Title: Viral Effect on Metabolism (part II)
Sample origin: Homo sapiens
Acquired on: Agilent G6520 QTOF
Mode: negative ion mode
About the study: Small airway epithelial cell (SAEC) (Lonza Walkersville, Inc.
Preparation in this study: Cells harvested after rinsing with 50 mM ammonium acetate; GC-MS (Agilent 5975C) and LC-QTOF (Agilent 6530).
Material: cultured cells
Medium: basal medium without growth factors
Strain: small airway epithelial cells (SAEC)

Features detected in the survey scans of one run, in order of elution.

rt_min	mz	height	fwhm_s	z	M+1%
14.22	271.019	1.3e3	21	-	-
14.22	460.304	1.2e3	10	-	-
14.22	445.275	1.0e3	6	-	-
14.22	485.258	9.8e2	10	-	-
14.22	195.034	9.4e2	35	-	-
14.22	529.277	9.0e2	9	-	-
14.23	514.299	2.1e3	94	-	-
14.23	254.021	9.0e2	20	-	-
14.25	449.289	2.5e3	96	-	-
14.25	289.115	1.3e3	11	-	-
14.27	230.991	1.4e3	41	-	-
14.28	351.091	1.1e3	8	-	-
14.28	462.283	9.7e2	17	-	-
14.28	516.294	8.9e2	10	-	-
14.30	220.065	1.5e3	50	-	-
14.30	194.940	1.3e3	38	-	-
14.30	253.217	1.1e3	107	-	-
14.30	337.231	9.9e2	30	-	-
14.32	489.279	2.6e3	57	-	-
14.32	391.249	1.5e3	38	-	-
14.32	130.993	1.1e3	27	-	-
14.32	490.288	1.0e3	6	-	-
14.33	136.937	2.6e3	93	-	-
14.33	503.279	1.1e3	23	-	-
14.35	237.091	1.9e3	37	-	-
14.35	365.238	1.1e3	15	-	-
14.35	755.457	9.2e2	37	-	-
14.37	472.253	1.2e3	35	-	-
14.38	258.921	1.4e3	97	-	-
14.40	445.279	1.2e3	18	-	-
14.40	444.243	1.0e3	14	-	-
14.42	418.255	1.4e3	21	-	-
14.42	275.105	1.3e3	31	-	-
14.42	261.127	1.2e3	59	-	-
14.43	132.936	2.1e3	82	-	-
14.43	304.169	1.7e3	61	-	-
14.43	488.283	1.4e3	28	-	-
14.43	364.238	1.3e3	76	-	-
14.43	222.888	9.0e2	18	-	-
14.45	132.996	1.4e3	48	-	-
14.45	635.362	1.2e3	9	-	-
14.45	533.263	9.7e2	16	-	-
14.47	235.181	1.6e3	63	-	-
14.47	351.096	1.3e3	15	-	-
14.47	477.321	9.0e2	12	-	-
14.48	625.394	9.1e2	91	-	-
14.50	195.035	1.1e3	14	-	-
14.50	511.275	9.7e2	15	-	-
14.50	406.243	9.7e2	17	-	-
14.50	637.346	9.1e2	26	-	-
14.52	448.268	1.6e3	86	-	-
14.52	339.033	1.4e3	42	-	-
14.52	450.311	1.3e3	39	-	-
14.52	474.275	1.1e3	17	-	-
14.52	605.996	1.1e3	113	-	-
14.52	444.249	9.9e2	8	-	-
14.52	318.262	9.4e2	27	-	-
14.53	599.377	1.6e3	97	-	-
14.53	196.996	1.3e3	14	-	-
14.53	330.984	1.2e3	48	-	-
14.53	583.349	1.1e3	24	-	-
14.53	112.985	1.0e3	75	-	-
14.53	624.402	1.0e3	19	-	-
14.53	446.257	9.4e2	17	-	-
14.55	220.063	1.6e3	9	-	-
14.55	351.092	9.7e2	11	-	-
14.57	417.266	1.3e3	7	-	-
14.57	608.383	1.0e3	12	-	-
14.58	174.956	1.5e3	59	-	-
14.58	513.288	1.4e3	17	-	-
14.58	156.948	1.1e3	13	-	-
14.58	194.937	9.8e2	14	-	-
14.58	334.142	9.2e2	18	-	-
14.60	515.293	1.5e3	18	-	-
14.60	444.244	1.0e3	8	-	-
14.60	388.130	9.9e2	18	-	-
14.60	255.024	9.7e2	16	-	-
14.60	130.993	9.4e2	8	-	-
14.62	173.958	1.9e3	66	-	-
14.62	663.354	1.3e3	23	-	-
14.62	529.285	1.0e3	17	-	-
14.62	565.317	1.0e3	8	-	-
14.65	274.053	1.5e3	14	-	-
14.65	460.302	1.1e3	6	-	-
14.67	238.083	1.2e3	7	-	-
14.67	195.036	1.1e3	14	-	-
14.67	425.953	1.0e3	7	-	-
14.67	538.957	9.1e2	9	-	-
14.68	262.080	1.2e3	5	-	-
14.68	242.078	1.2e3	6	-	-
14.68	352.037	9.4e2	8	-	-
14.70	193.056	2.1e3	10	-	-
14.70	695.079	2.0e3	6	-	-
14.70	372.020	1.4e3	7	-	-
14.70	711.051	1.4e3	4	-	-
14.70	635.356	1.2e3	15	-	-
14.70	141.064	1.2e3	6	-	-
14.72	184.109	1.3e3	7	-	-
14.72	181.060	1.2e3	9	-	-
14.73	210.086	1.7e3	8	-	-
14.75	153.070	1.1e3	9	-	-
14.78	274.070	1.3e3	7	-	-
14.80	116.079	1.3e3	8	-	-
14.80	155.957	1.1e3	6	-	-
14.82	132.944	1.3e3	6	-	-
14.87	228.095	1.8e3	7	-	-
14.87	262.079	1.3e3	6	-	-
14.88	514.298	1.8e3	9	-	-
14.88	391.249	1.3e3	23	-	-
14.88	635.360	1.3e3	37	-	-
14.88	488.960	1.2e3	6	-	-
14.88	180.988	1.2e3	5	-	-
14.88	637.343	8.8e2	14	-	-
14.90	60.994	1.4e3	16	-	-
14.92	330.983	1.7e3	28	-	-
14.92	503.276	9.3e2	23	-	-
14.93	417.269	1.5e3	27	-	-
14.93	513.286	1.3e3	39	-	-
14.93	143.044	1.3e3	11	-	-
14.93	210.914	1.1e3	7	-	-
14.95	173.032	2.6e3	9	-	-
14.95	463.282	1.7e3	8	1	39
14.95	206.072	1.5e3	7	-	-
14.95	230.990	1.3e3	11	-	-
14.95	61.989	1.3e3	36	-	-
14.95	192.069	1.2e3	47	-	-
14.95	176.981	9.1e2	23	-	-
14.97	450.309	1.3e3	27	-	-
14.97	457.288	9.4e2	20	-	-
14.98	237.091	2.3e3	32	-	-
14.98	202.059	2.2e3	9	-	-
14.98	438.964	1.8e3	13	-	-
14.98	235.183	1.5e3	11	-	-
14.98	263.039	1.4e3	10	-	-
14.98	470.255	1.3e3	36	-	-
14.98	304.169	1.3e3	45	-	-
14.98	488.967	9.1e2	12	-	-
14.98	444.249	9.1e2	7	-	-
15.00	325.020	2.0e3	32	-	-
15.00	174.958	1.5e3	8	-	-
15.00	205.054	1.5e3	29	-	-
15.00	220.066	1.4e3	44	-	-
15.00	347.210	1.1e3	20	-	-
15.00	409.279	1.0e3	63	-	-
15.00	318.263	8.9e2	14	-	-
15.02	489.280	2.5e3	40	-	-
15.02	514.300	1.8e3	38	-	-
15.02	329.056	1.3e3	6	-	-
15.02	592.332	9.8e2	11	-	-
15.03	461.289	2.5e3	75	-	-
15.03	156.947	1.3e3	9	-	-
15.03	780.027	1.3e3	172	-	-
15.03	180.991	1.3e3	42	-	-
15.03	472.251	1.2e3	28	-	-
15.03	445.282	1.1e3	9	-	-
15.03	337.230	9.0e2	14	-	-
15.05	220.887	2.5e3	86	-	-
15.05	280.984	1.6e3	34	-	-
15.05	291.101	1.6e3	23	-	-
15.05	663.349	1.1e3	39	-	-
15.05	388.131	1.0e3	27	-	-
15.07	515.289	1.5e3	33	-	-
15.07	448.269	1.5e3	76	-	-
15.07	132.996	1.3e3	25	-	-
15.07	327.015	1.1e3	15	-	-
15.08	347.212	1.4e3	13	-	-
15.12	202.056	2.0e3	8	-	-
15.12	388.970	1.5e3	18	-	-
15.13	475.300	1.3e3	19	-	-
15.13	263.104	1.1e3	20	-	-
15.13	261.125	1.1e3	28	-	-
15.13	533.259	9.2e2	9	-	-
15.15	196.994	1.9e3	40	-	-
15.15	365.229	1.6e3	8	1	40
15.15	260.109	1.5e3	11	-	-
15.15	210.918	1.2e3	19	-	-
15.15	338.972	1.1e3	22	-	-
15.17	274.054	1.7e3	35	-	-
15.17	339.083	1.1e3	11	-	-
15.17	517.282	8.9e2	17	-	-
15.18	432.264	1.6e3	115	-	-
15.18	609.352	1.5e3	68	-	-
15.18	263.042	1.3e3	10	-	-
15.18	488.282	1.3e3	10	-	-
15.18	351.094	1.1e3	21	-	-
15.18	286.045	9.4e2	13	-	-
15.20	463.289	1.7e3	24	-	-
15.20	471.262	1.3e3	41	-	-
15.20	444.243	1.0e3	40	-	-
15.20	755.457	1.0e3	295	-	-
15.20	497.276	9.8e2	21	-	-
15.20	388.137	9.8e2	10	-	-
15.20	491.277	9.6e2	14	-	-
15.20	359.200	9.3e2	24	-	-
15.22	174.956	2.1e3	47	-	-
15.22	262.075	1.3e3	33	-	-
15.22	445.275	1.0e3	19	-	-
15.23	209.070	1.5e3	31	-	-
15.23	417.271	1.2e3	38	-	-
15.23	474.278	1.0e3	12	-	-
